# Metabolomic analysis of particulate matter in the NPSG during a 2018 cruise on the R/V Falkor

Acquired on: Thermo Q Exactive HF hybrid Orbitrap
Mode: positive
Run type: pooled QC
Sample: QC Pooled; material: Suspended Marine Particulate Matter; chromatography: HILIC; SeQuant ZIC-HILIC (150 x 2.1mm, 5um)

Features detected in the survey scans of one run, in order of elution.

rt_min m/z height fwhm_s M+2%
1.30 313.997 1.8e5 97 -
1.30 397.184 5.5e4 9 -
1.31 87.056 4.8e4 20 -
1.33 69.045 1.3e5 507 -
1.33 230.175 6.5e4 28 -
1.36 191.107 4.7e4 6 -
1.37 335.190 5.8e4 26 -
1.37 275.149 5.2e4 6 -
1.39 381.189 6.0e4 37 -
1.39 179.143 5.3e4 16 -
1.39 261.134 5.2e4 10 -
1.40 215.164 6.2e4 19 -
1.40 276.217 5.2e4 10 -
1.40 318.028 4.9e4 9 -
1.42 128.071 6.1e4 10 -
1.42 113.097 5.2e4 7 -
1.42 302.233 4.8e4 6 -
1.43 142.052 6.0e4 63 -
1.43 175.112 5.6e4 23 -
1.48 324.077 7.5e4 32 -
1.48 384.979 6.2e4 19 -
1.48 400.993 5.6e4 8 -
1.49 422.239 6.6e4 71 -
1.49 329.196 5.9e4 24 -
1.49 357.191 5.6e4 23 -
1.49 140.144 5.5e4 29 -
1.49 147.092 5.4e4 9 -
1.52 293.136 6.5e4 26 -
1.52 397.184 6.1e4 12 -
1.52 182.166 6.0e4 13 -
1.54 309.131 1.4e5 10 -
1.54 460.270 9.9e4 8 -
1.54 367.173 6.4e4 43 -
1.54 427.231 6.2e4 13 -
1.54 167.143 5.4e4 16 -
1.55 432.239 1.3e5 9 -
1.55 353.158 1.2e5 11 -
1.55 287.148 1.0e5 70 -
1.55 73.077 6.4e4 10 -
1.55 350.182 5.9e4 57 -
1.57 415.212 9.3e4 7 -
1.57 185.154 6.4e4 31 -
1.58 330.264 6.7e4 9 -
1.60 73.532 6.6e4 19 -
1.60 167.118 5.9e4 16 -
1.60 228.934 5.7e4 16 -
1.61 259.148 1.2e5 5 -
1.61 231.116 6.6e4 5 -
1.61 136.950 6.4e4 5 -
1.61 358.260 6.2e4 26 -
1.61 448.255 5.6e4 22 -
1.61 261.134 4.9e4 9 -
1.63 255.159 1.8e5 46 -
1.63 192.138 9.5e4 6 -
1.63 106.972 6.2e4 5 -
1.63 172.116 6.2e4 68 -
1.63 328.212 5.2e4 13 -
1.64 280.176 2.3e5 8 -
1.64 98.985 1.3e5 5 -
1.64 272.186 1.3e5 125 -
1.64 263.149 1.2e5 5 -
1.64 207.138 6.7e4 68 -
1.64 372.238 6.3e4 9 -
1.64 243.159 5.6e4 11 -
1.64 302.233 5.6e4 8 -
1.64 159.117 5.5e4 6 -
1.64 476.286 5.2e4 27 -
1.64 270.170 5.0e4 10 -
1.66 236.150 1.8e5 5 -
1.66 219.123 1.2e5 6 -
1.66 241.106 1.2e5 44 -
1.66 300.217 9.1e4 21 -
1.66 295.190 7.4e4 27 -
1.66 137.107 6.5e4 7 -
1.69 98.069 6.8e4 55 -
1.71 149.060 7.1e4 7 -
1.71 319.195 6.9e4 74 -
1.71 119.090 6.3e4 9 -
1.71 167.143 5.9e4 8 -
1.71 113.097 5.9e4 16 -
1.71 163.133 5.7e4 4 -
1.72 520.333 1.2e5 5 -
1.72 239.164 9.3e4 93 -
1.72 253.180 7.4e4 96 -
1.72 387.200 7.3e4 78 -
1.72 111.040 7.3e4 10 -
1.72 268.155 7.2e4 105 -
1.72 353.237 5.6e4 7 -
1.72 179.143 5.6e4 4 -
1.72 216.160 5.2e4 7 -
1.74 171.149 2.7e5 32 -
1.74 476.307 2.6e5 6 -
1.74 251.164 7.6e4 101 -
1.74 462.271 7.5e4 41 -
1.74 275.149 6.3e4 31 -
1.74 191.029 6.2e4 4 -
1.74 216.123 6.0e4 12 -
1.74 418.280 5.8e4 19 -
1.74 309.168 5.6e4 20 -
1.74 164.107 5.2e4 8 -
1.75 245.139 6.3e4 40 -
1.75 138.055 6.3e4 32 -
1.75 231.123 5.6e4 9 -
1.77 256.155 5.6e4 14 -
1.78 194.154 8.1e4 12 -
1.78 213.099 6.5e4 6 -
1.78 83.050 6.3e4 14 -
1.78 446.275 5.6e4 9 -
1.80 289.249 1.6e5 7 -
1.80 99.092 1.4e5 9 -
1.80 193.144 1.0e5 6 -
1.80 243.207 7.0e4 11 -
1.81 266.173 1.9e5 7 -
1.81 142.052 5.8e4 10 -
1.83 158.118 1.1e5 29 -
1.83 190.032 7.1e4 5 -
1.84 327.202 2.2e5 7 -
1.84 149.133 6.8e4 18 -
1.84 177.091 6.7e4 38 -
1.84 175.112 6.3e4 10 -
1.86 222.149 6.7e4 36 -
1.86 368.228 5.8e4 9 -
1.86 185.154 5.3e4 7 -
1.86 353.157 5.3e4 6 -
1.86 136.950 5.2e4 5 -
1.88 165.128 8.0e4 45 -
1.88 124.112 7.8e4 11 -
1.88 215.165 7.1e4 25 -
1.88 119.069 5.3e4 18 -
1.89 191.029 5.9e4 7 -
1.89 446.847 5.6e4 14 -
1.91 385.111 7.7e4 4 -
1.91 281.137 7.7e4 60 -
1.92 212.165 1.9e5 9 -
1.92 230.175 1.5e5 12 -
1.94 279.890 1.2e5 6 -
1.94 192.160 8.2e4 5 -
1.94 106.972 5.3e4 5 -
1.95 397.912 3.9e5 6 -
1.95 399.912 3.6e5 5 -
1.95 302.196 2.2e5 387 -
1.95 149.931 1.5e5 7 -
1.95 261.132 1.4e5 9 -
1.95 147.931 1.4e5 6 -
1.95 228.160 1.0e5 125 -
1.95 277.891 9.2e4 5 -
1.95 376.197 6.3e4 89 -
1.95 323.147 6.3e4 44 -
1.95 273.170 5.7e4 4 -
1.97 307.195 8.7e4 61 -
1.97 357.191 7.3e4 7 -
1.97 387.200 6.2e4 10 -
1.97 153.128 6.1e4 29 -
1.97 270.170 6.1e4 12 -
1.97 388.270 5.5e4 8 -
1.98 175.112 6.2e4 21 -
1.98 321.211 4.9e4 5 -
2.00 157.083 2.5e5 5 -
2.00 183.138 5.8e4 17 -
2.01 160.133 1.2e5 6 -
2.01 143.107 5.6e4 12 -
2.03 91.055 3.3e5 479 -
2.03 217.105 2.8e5 5 -
2.03 198.149 2.7e5 5 -
2.03 226.144 1.7e5 12 -
2.03 216.160 1.5e5 6 -
2.03 301.126 9.3e4 41 -
2.03 256.155 6.8e4 11 -
2.03 216.123 6.2e4 30 -
2.03 167.118 6.1e4 18 -
2.03 299.186 5.1e4 7 -
2.04 165.091 2.7e5 444 -
2.04 210.161 2.3e5 6 -
2.04 245.139 1.4e5 8 -
2.04 242.139 1.3e5 57 -
2.04 225.123 1.1e5 19 -
2.04 229.108 7.0e4 8 -
2.04 85.065 6.9e4 48 -
2.04 84.081 6.2e4 72 -
2.04 315.143 6.1e4 10 -
2.04 221.118 4.9e4 11 -
2.06 153.055 2.8e5 9 -
2.06 227.176 2.1e5 6 -
2.06 285.131 1.9e5 95 -
2.06 187.144 1.6e5 7 -
2.06 264.145 1.4e5 10 -
2.06 226.108 1.4e5 9 -
2.06 210.113 1.3e5 124 -
2.06 181.026 1.3e5 20 -
2.06 178.087 1.1e5 15 -
2.06 187.097 1.1e5 50 -
2.06 273.134 8.4e4 71 -
2.06 246.134 8.1e4 103 -
2.06 140.107 7.9e4 206 -
2.06 264.181 7.8e4 272 -
2.06 240.123 7.2e4 35 -
2.06 126.092 6.7e4 31 -
2.06 191.107 6.3e4 47 -
2.06 128.107 6.1e4 9 -
2.06 231.123 6.0e4 14 -
2.07 212.128 2.7e5 50 -
2.07 185.081 2.0e5 8 -
2.07 230.139 1.9e5 463 -
2.07 169.134 1.8e5 115 -
2.07 247.167 1.3e5 9 -
2.07 196.097 1.1e5 54 -
2.07 171.065 9.7e4 44 -
2.07 183.113 7.7e4 58 -
2.07 198.113 6.8e4 35 -
2.07 184.134 6.5e4 8 -
2.07 83.050 6.1e4 13 -
2.07 239.089 6.0e4 37 -
2.07 149.082 5.2e4 15 -
2.09 250.129 8.5e4 15 -
2.09 172.116 7.2e4 160 -
2.11 202.108 8.9e4 30 -
2.11 147.092 6.9e4 28 -
2.11 214.108 6.5e4 21 -
2.11 218.103 6.0e4 14 -
2.11 160.097 5.8e4 32 -
2.12 140.021 7.2e4 20 -
2.12 194.085 5.6e4 26 -
2.14 173.078 1.7e5 22 -
2.14 123.092 1.3e5 442 -
2.14 284.928 5.8e4 5 -
2.14 111.067 5.3e4 21 -
2.15 225.208 1.2e5 158 -
2.15 185.154 5.9e4 14 -
2.15 137.060 5.4e4 28 -
2.17 89.060 1.5e5 24 -
2.17 184.181 5.4e4 6 -
2.20 301.127 5.3e4 4 -
2.21 160.133 5.8e4 4 -
2.21 96.089 4.7e4 7 -
2.23 147.081 7.8e4 39 -
2.23 133.086 6.9e4 13 -
2.24 101.072 3.8e5 4 -
2.24 137.984 2.8e5 202 -
2.24 103.087 2.3e5 7 -
2.24 206.139 1.7e5 21 -
2.24 89.072 1.6e5 32 -
2.24 96.958 1.5e5 41 -
2.24 112.087 1.3e5 6 -
2.24 197.009 9.3e4 26 -
2.24 100.025 9.0e4 37 -
2.24 101.108 8.9e4 45 -
2.24 113.071 8.8e4 28 -
2.24 103.051 8.4e4 12 -
2.24 292.139 5.6e4 17 -
2.24 169.069 5.6e4 27 -
2.24 219.990 5.5e4 6 -
2.24 83.050 5.4e4 11 -
2.24 281.138 5.3e4 6 -
2.26 163.033 2.7e5 187 -
2.26 166.046 2.0e5 30 -
2.26 223.094 1.9e5 29 -
2.26 181.031 1.7e5 24 -
2.26 156.102 1.4e5 313 -
2.26 284.150 1.2e5 45 -
2.26 164.107 8.1e4 58 -
2.26 73.532 6.6e4 23 -
2.26 277.891 6.5e4 9 -
2.26 136.950 6.3e4 32 -
2.26 140.144 5.9e4 11 -
2.26 119.069 5.4e4 7 -
2.26 256.155 5.1e4 6 -
2.27 200.128 2.1e5 53 -
2.27 119.090 7.3e4 53 -
2.31 184.097 6.2e4 25 -
2.32 182.166 5.5e4 6 -
2.34 179.143 5.3e4 10 -
2.37 106.066 8.6e4 145 -
2.37 138.055 8.0e4 40 -
2.38 135.097 7.5e4 15 -
2.38 185.154 5.2e4 16 -
2.38 282.170 5.1e4 8 -
2.41 260.113 2.9e5 21 -
2.41 253.180 7.2e4 36 -
2.41 105.045 6.3e4 17 -
2.41 126.092 5.7e4 8 -
2.41 137.107 5.3e4 13 -
2.41 339.180 4.8e4 6 -
2.43 324.077 5.3e4 20 -
2.44 130.958 5.9e4 37 -
2.44 149.133 5.9e4 25 -
2.46 314.185 7.9e4 24 -
2.46 173.129 6.8e4 29 -
2.46 280.264 6.4e4 39 -
2.46 446.276 4.9e4 11 -
2.47 153.128 6.5e4 31 -
2.49 271.191 4.9e4 7 -
2.51 309.131 5.9e4 12 -
2.51 388.270 5.7e4 17 -
2.52 398.873 6.0e4 30 -
2.52 476.286 5.8e4 21 -
2.52 207.138 5.6e4 6 -
2.54 167.118 5.5e4 24 -
2.55 239.176 3.0e5 30 -
2.55 184.181 6.6e4 45 -
2.55 256.155 5.6e4 9 -
2.55 299.186 5.3e4 17 -
2.55 350.254 5.3e4 13 -
2.57 168.096 1.2e5 20 -
2.57 96.045 9.5e4 33 -
2.57 231.123 6.7e4 35 -
2.57 335.190 5.5e4 17 -
2.57 229.108 5.5e4 11 -
2.58 97.040 1.8e5 23 -
2.58 464.845 6.7e4 53 -
2.58 221.118 5.2e4 16 -
2.60 380.875 8.3e4 47 -
2.60 230.175 5.8e4 52 -
2.60 167.143 4.9e4 18 -
2.63 126.092 6.4e4 35 -
2.63 313.126 6.0e4 10 -
2.63 418.280 5.7e4 10 -
2.63 184.097 5.6e4 16 -
2.63 367.173 5.6e4 5 -
2.63 73.077 5.0e4 8 -
2.64 307.195 5.4e4 34 -
2.64 137.060 4.9e4 11 -
2.66 111.040 7.4e4 105 -
2.66 87.056 5.1e4 6 -
2.66 274.936 4.8e4 10 -
2.66 194.085 4.7e4 6 -
2.66 357.153 4.5e4 9 -
2.70 175.039 2.2e5 19 -
2.70 252.916 6.8e4 11 -
2.70 237.111 6.4e4 61 -
2.70 289.165 5.2e4 11 -
2.70 275.149 5.0e4 6 -
2.70 160.097 5.0e4 8 -
2.72 116.119 1.1e5 100 -
2.73 148.097 6.1e4 17 -
2.73 239.089 5.5e4 14 -
2.75 246.170 2.2e5 461 -
2.75 353.237 6.6e4 33 -
2.75 167.093 6.2e4 18 -
2.76 131.076 6.8e4 15 -
2.76 385.221 6.2e4 22 -
2.76 183.113 6.1e4 23 -
2.76 113.097 6.1e4 22 -
2.76 381.231 6.0e4 37 -
2.76 323.147 5.7e4 5 -
2.76 309.131 5.1e4 6 -
2.76 169.069 4.8e4 6 -
2.79 149.133 6.1e4 19 -
2.79 367.173 5.6e4 16 -
2.79 424.255 5.6e4 24 -
2.81 137.060 5.8e4 6 -
2.81 462.270 5.2e4 20 -
2.83 84.064 1.7e5 521 -
2.83 233.186 7.2e4 31 -
2.84 335.979 7.9e4 98 -
2.84 268.155 6.5e4 74 -
2.84 355.174 6.3e4 80 -
2.84 335.190 6.0e4 16 -
2.84 151.148 5.6e4 14 -
2.86 139.086 7.5e4 74 -
2.86 339.142 6.5e4 54 -
2.86 256.155 5.4e4 11 -
2.86 295.190 5.1e4 5 -
2.87 188.128 2.7e5 63 -
2.87 234.077 1.4e5 300 -
2.87 142.123 1.2e5 53 -
2.87 128.071 9.4e4 165 -
2.87 124.112 8.8e4 53 -
2.87 446.276 6.1e4 9 -
2.87 153.128 5.9e4 6 -
2.87 397.184 5.5e4 6 -
2.90 321.211 7.4e4 80 -
2.90 179.143 5.7e4 18 -
2.92 240.123 5.5e4 37 -
2.93 136.062 1.5e5 17 -
2.93 216.123 5.6e4 32 -
2.95 252.109 3.0e5 18 -
2.95 250.129 6.2e4 28 -
2.95 339.921 5.7e4 15 -
2.96 292.139 5.8e4 36 -
2.98 357.968 7.8e4 63 -
2.98 400.993 5.8e4 15 -
2.98 198.113 5.7e4 14 -
2.99 87.056 6.5e4 32 -
2.99 464.845 6.2e4 18 -
3.01 237.911 1.5e5 22 -
3.01 354.941 5.5e4 9 -
3.02 103.956 8.7e4 180 -
3.02 138.066 5.6e4 7 -
3.04 270.134 8.6e4 41 -
3.05 411.990 7.4e4 49 -
3.05 167.143 6.2e4 26 -
3.05 113.097 6.0e4 12 -
3.05 173.129 5.2e4 5 -
3.07 147.984 8.7e4 88 -
3.07 73.532 4.9e4 5 -
3.08 173.100 6.3e4 10 -
3.08 299.185 5.4e4 14 -
3.10 119.090 5.5e4 27 -
3.11 93.045 1.2e5 22 -
3.11 247.167 6.8e4 73 -
